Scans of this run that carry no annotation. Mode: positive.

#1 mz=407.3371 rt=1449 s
360.2168 = 999
361.1601 = 214
362.1832 = 37

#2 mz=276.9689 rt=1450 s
188.8753 = 67
198.9855 = 290
216.9950 = 999
247.3025 = 39
256.8287 = 26

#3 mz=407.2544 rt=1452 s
360.2025 = 999
361.1930 = 260
362.2037 = 28

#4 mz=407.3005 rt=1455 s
360.1886 = 999
361.2124 = 247
362.1281 = 30

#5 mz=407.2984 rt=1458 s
360.1551 = 999
361.0960 = 284
362.2852 = 32
405.2321 = 27

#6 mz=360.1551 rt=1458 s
304.5326 = 187
342.6461 = 999

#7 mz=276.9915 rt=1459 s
198.9808 = 200
215.0523 = 110
217.0156 = 999
233.9038 = 39
234.9017 = 46
258.7159 = 75
275.2444 = 62

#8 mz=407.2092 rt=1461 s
360.1420 = 999
361.1836 = 304
362.2378 = 33
405.2334 = 20

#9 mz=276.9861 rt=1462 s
121.0976 = 22
149.1758 = 27
198.8246 = 156
215.0837 = 36
217.0713 = 999
235.0331 = 59
275.1654 = 35

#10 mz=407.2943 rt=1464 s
360.1778 = 999
361.1581 = 252
362.2023 = 34

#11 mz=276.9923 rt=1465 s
137.0795 = 42
198.9452 = 187
217.0559 = 999
234.0114 = 46
259.2618 = 245

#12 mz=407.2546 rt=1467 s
360.1490 = 999
361.1570 = 246
362.1714 = 34

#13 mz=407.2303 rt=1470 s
360.1632 = 999
361.1847 = 250
362.1916 = 33

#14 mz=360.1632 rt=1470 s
228.0750 = 381
312.7858 = 999
319.1528 = 628
345.0715 = 543

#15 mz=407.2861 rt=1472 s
360.1396 = 999
361.1808 = 280
362.2314 = 32

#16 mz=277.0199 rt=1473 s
179.8954 = 20
199.0617 = 112
214.8493 = 43
217.0006 = 999
233.2411 = 64
235.0488 = 44
258.9991 = 218
275.0916 = 33

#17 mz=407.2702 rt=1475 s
360.2036 = 999
361.2038 = 239
362.1283 = 27

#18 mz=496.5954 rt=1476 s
132.9936 = 75
177.1219 = 81
221.1136 = 163
243.1392 = 94
355.7589 = 218
362.2536 = 999
370.7719 = 589
377.7733 = 81
385.1154 = 65
488.2767 = 297

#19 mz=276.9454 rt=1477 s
94.9993 = 68
176.2151 = 29
177.1845 = 27
198.9870 = 60
205.2572 = 37
216.0975 = 56
216.9299 = 999
235.2278 = 29
258.9769 = 105
275.0945 = 32

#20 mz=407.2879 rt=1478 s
360.0940 = 999
361.1289 = 275
362.2174 = 35

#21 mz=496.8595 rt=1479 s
132.9767 = 115
177.0226 = 88
220.9998 = 164
242.9630 = 93
355.7535 = 201
362.0010 = 999
362.8487 = 273
371.2516 = 192
488.0323 = 383
488.7696 = 193

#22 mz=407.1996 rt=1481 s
360.1819 = 999
361.1538 = 259
362.1569 = 31

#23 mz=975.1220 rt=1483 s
264.9665 = 505
341.1917 = 674
353.1540 = 380
385.0052 = 999
397.0148 = 447
441.1351 = 438
723.1194 = 783
843.1159 = 437
887.1407 = 426
931.1794 = 466

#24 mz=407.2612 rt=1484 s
360.1510 = 999
361.2209 = 278
362.2233 = 35

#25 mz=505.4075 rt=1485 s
248.9759 = 45
277.0179 = 106
278.0035 = 78
383.9744 = 40
424.1679 = 181
425.1651 = 42
487.0310 = 55
497.2655 = 999
498.2454 = 55
503.0397 = 35

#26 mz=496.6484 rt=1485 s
133.1193 = 98
221.0866 = 212
243.0846 = 112
264.8935 = 89
341.1750 = 91
355.7439 = 164
362.2401 = 999
370.6637 = 748
385.1109 = 125
488.2676 = 472

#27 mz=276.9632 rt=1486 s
199.0762 = 131
216.9891 = 999
259.1245 = 21

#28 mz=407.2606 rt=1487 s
360.1012 = 999
361.2071 = 250
362.2714 = 31

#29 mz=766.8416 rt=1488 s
338.2175 = 469
384.1373 = 999
406.1993 = 27
748.5106 = 53
765.3264 = 33

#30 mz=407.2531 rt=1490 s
360.2192 = 999
361.1917 = 229
362.0911 = 41

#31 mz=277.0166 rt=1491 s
198.8224 = 137
215.1154 = 55
216.9895 = 999
234.1298 = 115
259.1553 = 82

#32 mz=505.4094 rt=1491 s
249.1109 = 55
249.9172 = 37
276.9806 = 129
278.0236 = 84
383.9302 = 55
424.0879 = 430
425.2187 = 115
486.9724 = 56
496.6956 = 999
497.3239 = 520

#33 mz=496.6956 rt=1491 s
133.0027 = 130
177.1000 = 106
198.9990 = 111
221.0252 = 187
355.7845 = 174
362.1681 = 999
363.1756 = 115
370.6891 = 698
474.7381 = 93
488.2832 = 558

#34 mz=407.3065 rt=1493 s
360.2101 = 999
361.2283 = 269
362.1596 = 29

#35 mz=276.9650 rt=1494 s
95.0127 = 53
123.1597 = 88
190.9789 = 46
199.0127 = 141
215.7619 = 37
217.0051 = 999
234.9811 = 151
258.9474 = 29
276.9630 = 345

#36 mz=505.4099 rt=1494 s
249.0897 = 42
276.9743 = 109
278.0286 = 103
384.0702 = 53
424.0500 = 427
425.1592 = 115
486.9037 = 48
488.0430 = 40
496.7983 = 999
497.8049 = 148

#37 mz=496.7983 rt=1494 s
133.1080 = 135
199.1907 = 105
221.2140 = 227
264.9362 = 101
355.7916 = 232
362.0153 = 999
362.8747 = 457
371.2211 = 255
488.1322 = 243
488.8753 = 119

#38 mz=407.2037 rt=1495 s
360.2142 = 999
361.1472 = 224
362.1369 = 35

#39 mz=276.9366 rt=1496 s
165.0638 = 47
199.0554 = 134
216.9010 = 999
259.1254 = 25

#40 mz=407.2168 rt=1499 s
360.2107 = 999
361.1998 = 219
362.2135 = 32

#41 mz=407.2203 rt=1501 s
360.1097 = 999
361.0970 = 271
362.2002 = 38

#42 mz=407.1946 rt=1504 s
360.1336 = 999
361.0833 = 263
362.1149 = 33
388.9013 = 21
407.1966 = 41

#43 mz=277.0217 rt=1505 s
134.9496 = 30
199.0441 = 49
217.0559 = 999
234.7875 = 68
256.7361 = 37
258.9523 = 209

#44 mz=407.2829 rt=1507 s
360.2062 = 999
361.1454 = 246
362.1171 = 46

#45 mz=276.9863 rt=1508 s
83.9841 = 22
123.1124 = 38
151.0277 = 37
192.9596 = 26
199.0463 = 102
216.9297 = 999
235.2425 = 38
258.9890 = 215

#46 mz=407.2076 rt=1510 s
360.1415 = 999
361.1987 = 276
362.3078 = 32

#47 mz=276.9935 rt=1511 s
199.0613 = 111
203.9387 = 26
216.9965 = 999
235.0240 = 21
257.1460 = 65
258.9746 = 160

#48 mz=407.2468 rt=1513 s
360.1537 = 999
361.2011 = 265
362.1467 = 36

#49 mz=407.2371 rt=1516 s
360.1571 = 999
361.2177 = 274
362.2116 = 30
388.9443 = 21

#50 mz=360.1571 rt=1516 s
157.0551 = 289
261.8179 = 468
302.2562 = 202
304.1873 = 239
314.8003 = 202
316.0147 = 302
318.8839 = 680
342.8416 = 798
343.8232 = 192
345.3339 = 999

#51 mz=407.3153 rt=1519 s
360.1772 = 999
361.1446 = 300
362.1512 = 30

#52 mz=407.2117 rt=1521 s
360.1228 = 999
361.1273 = 288
362.2718 = 40
405.4115 = 24

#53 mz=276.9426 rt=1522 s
153.2001 = 30
199.0183 = 130
216.9433 = 999
241.1678 = 31
259.1124 = 21

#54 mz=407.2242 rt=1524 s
360.1549 = 999
361.1931 = 254
362.2230 = 25

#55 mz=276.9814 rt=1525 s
199.1015 = 63
215.1824 = 35
217.0111 = 999
259.0313 = 195
275.3335 = 59

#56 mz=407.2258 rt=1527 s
360.1620 = 999
361.2066 = 248
362.1306 = 23

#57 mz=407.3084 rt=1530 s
360.1682 = 999
361.1547 = 283
362.2829 = 33
388.8517 = 25

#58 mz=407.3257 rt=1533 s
360.1219 = 999
361.2090 = 238
362.2426 = 35

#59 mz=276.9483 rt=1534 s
81.0906 = 39
199.0983 = 179
217.0721 = 999
218.8854 = 40
231.0537 = 45
258.9285 = 350
274.8637 = 35

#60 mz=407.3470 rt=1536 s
360.1346 = 999
361.1644 = 281
362.2100 = 50
388.8611 = 20
405.0513 = 23

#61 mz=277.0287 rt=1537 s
199.0307 = 97
215.1554 = 43
216.9981 = 999
235.2722 = 73
259.0290 = 173

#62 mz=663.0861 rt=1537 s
551.1237 = 167
607.1141 = 999
608.2247 = 105

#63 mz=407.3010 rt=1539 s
360.1393 = 999
361.1687 = 282
362.2249 = 30

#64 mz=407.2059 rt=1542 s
360.2069 = 999
361.1830 = 240
362.1314 = 28

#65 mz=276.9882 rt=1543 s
199.2352 = 28
217.0458 = 999
230.8014 = 47
235.1680 = 23
259.1317 = 267

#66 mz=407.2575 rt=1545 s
360.1777 = 999
361.2132 = 246
362.2041 = 30

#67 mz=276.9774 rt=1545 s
193.0188 = 62
216.9946 = 999
231.0814 = 28
234.9305 = 205
258.8875 = 159

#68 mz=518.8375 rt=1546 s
133.0837 = 133
199.1575 = 137
221.0230 = 216
242.9706 = 162
333.6889 = 157
377.6616 = 238
384.1996 = 961
385.1705 = 207
392.6823 = 999
510.2840 = 375

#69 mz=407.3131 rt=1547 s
360.1688 = 999
361.1501 = 270
362.1515 = 39
388.8558 = 25

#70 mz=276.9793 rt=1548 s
109.1340 = 30
193.1970 = 35
199.1912 = 30
217.0181 = 999
258.8208 = 209

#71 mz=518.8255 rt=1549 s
133.0211 = 127
199.0297 = 134
221.0043 = 192
355.7520 = 209
377.7334 = 200
384.1961 = 999
385.1567 = 181
392.6870 = 976
503.1313 = 151
510.2983 = 444

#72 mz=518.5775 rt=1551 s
133.0493 = 108
220.9897 = 180
243.0226 = 112
341.0906 = 113
377.7292 = 153
384.2524 = 999
385.1833 = 120
392.7287 = 875
503.1793 = 110
510.3533 = 361

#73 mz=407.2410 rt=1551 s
360.1499 = 999
361.2248 = 259
362.1998 = 39

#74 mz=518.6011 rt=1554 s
133.0838 = 137
177.0687 = 133
221.0323 = 166
333.6961 = 127
355.7230 = 225
383.9781 = 605
384.7589 = 485
392.6537 = 999
496.8392 = 132
510.0842 = 238

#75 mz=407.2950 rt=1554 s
360.1920 = 999
361.2161 = 265
362.2385 = 32

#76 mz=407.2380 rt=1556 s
360.2376 = 999
361.1571 = 227
362.1186 = 31

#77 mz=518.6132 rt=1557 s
133.1260 = 104
176.9889 = 103
221.0180 = 160
355.7083 = 171
377.7782 = 120
384.2446 = 999
385.2040 = 124
392.7050 = 898
503.0901 = 94
510.1540 = 271

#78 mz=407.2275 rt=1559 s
360.2367 = 999
361.1875 = 225
362.1834 = 32

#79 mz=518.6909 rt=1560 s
221.0954 = 196
242.9232 = 127
333.7234 = 126
341.0902 = 146
355.7868 = 137
384.1781 = 965
385.1042 = 249
392.6997 = 999
503.1398 = 113
510.2177 = 320

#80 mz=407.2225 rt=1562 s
360.0940 = 999
361.1715 = 277
362.2500 = 42

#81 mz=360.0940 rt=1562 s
182.9635 = 358
189.1483 = 259
315.0411 = 121
318.9735 = 378
342.9079 = 999

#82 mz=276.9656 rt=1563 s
95.1233 = 51
198.9717 = 201
216.9681 = 999
230.9943 = 135
259.1174 = 120

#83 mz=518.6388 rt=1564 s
133.0718 = 210
221.1427 = 511
243.2115 = 278
265.2255 = 208
355.7673 = 215
377.7923 = 368
384.0406 = 999
384.8407 = 584
393.2664 = 512
510.2807 = 435

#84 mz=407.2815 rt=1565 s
360.1595 = 999
361.2111 = 247
362.1342 = 32
405.2575 = 23

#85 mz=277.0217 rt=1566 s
198.8522 = 35
217.0790 = 999
219.8485 = 33
230.7604 = 27
235.1293 = 66
258.9388 = 129

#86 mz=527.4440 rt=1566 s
191.0551 = 61
327.1509 = 40
482.5877 = 42
509.0571 = 115
510.1283 = 73
510.9494 = 66
518.6955 = 999
519.3192 = 601
520.3286 = 63
524.9903 = 50

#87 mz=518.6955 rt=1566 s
133.0855 = 154
199.2039 = 338
221.0716 = 211
341.0643 = 155
355.7118 = 241
384.1183 = 907
385.1610 = 281
392.7005 = 999
510.0460 = 315
510.7630 = 155

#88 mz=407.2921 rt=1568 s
360.1302 = 999
361.2039 = 253
362.2332 = 41
388.9920 = 23
405.2529 = 21

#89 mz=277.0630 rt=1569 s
198.9655 = 95
214.9498 = 36
217.0137 = 999
258.9928 = 233
275.0465 = 46

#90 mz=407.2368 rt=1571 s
360.1475 = 999
361.1808 = 266
362.1893 = 34
388.9289 = 21

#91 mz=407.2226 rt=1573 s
360.1562 = 999
361.1563 = 258
362.2352 = 31

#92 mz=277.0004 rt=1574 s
179.1295 = 114
199.0218 = 276
215.1395 = 45
216.9934 = 999
258.9536 = 162
275.0984 = 93

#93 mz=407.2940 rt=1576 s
360.1357 = 999
361.2572 = 274
362.1670 = 41
388.8517 = 23

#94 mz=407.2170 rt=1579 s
360.1986 = 999
361.2216 = 252
362.2252 = 34

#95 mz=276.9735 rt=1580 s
192.9368 = 124
198.9742 = 327
215.0766 = 42
217.0347 = 999
235.0336 = 50
259.0475 = 93

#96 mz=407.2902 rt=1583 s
360.2360 = 999
361.2099 = 249
362.1657 = 35
405.1870 = 24

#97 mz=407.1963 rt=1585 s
360.1726 = 999
361.1525 = 252
362.1458 = 32
389.0467 = 22

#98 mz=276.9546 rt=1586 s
95.0369 = 25
171.1681 = 21
199.0179 = 98
215.0672 = 148
217.0697 = 999
234.7940 = 35
259.1638 = 31
275.1155 = 55

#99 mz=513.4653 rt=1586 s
248.9952 = 46
277.0777 = 21
338.1613 = 123
495.0263 = 72
496.1502 = 36
496.9541 = 45
504.7818 = 999
505.7522 = 109
506.4020 = 37
510.9279 = 111

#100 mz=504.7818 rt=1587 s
133.1288 = 128
221.1811 = 288
313.1751 = 128
341.6940 = 228
363.4337 = 166
364.2205 = 123
384.0802 = 999
385.3321 = 155
393.2925 = 282
496.2421 = 423

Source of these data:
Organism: Natronocalculus amylovorans
Instrument: LTQ XL
Sample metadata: material: archaeal biomass lipid extract; setting: hypersaline lake isolate
Project: Lipidome of archaea From Hypersaline Lakes2
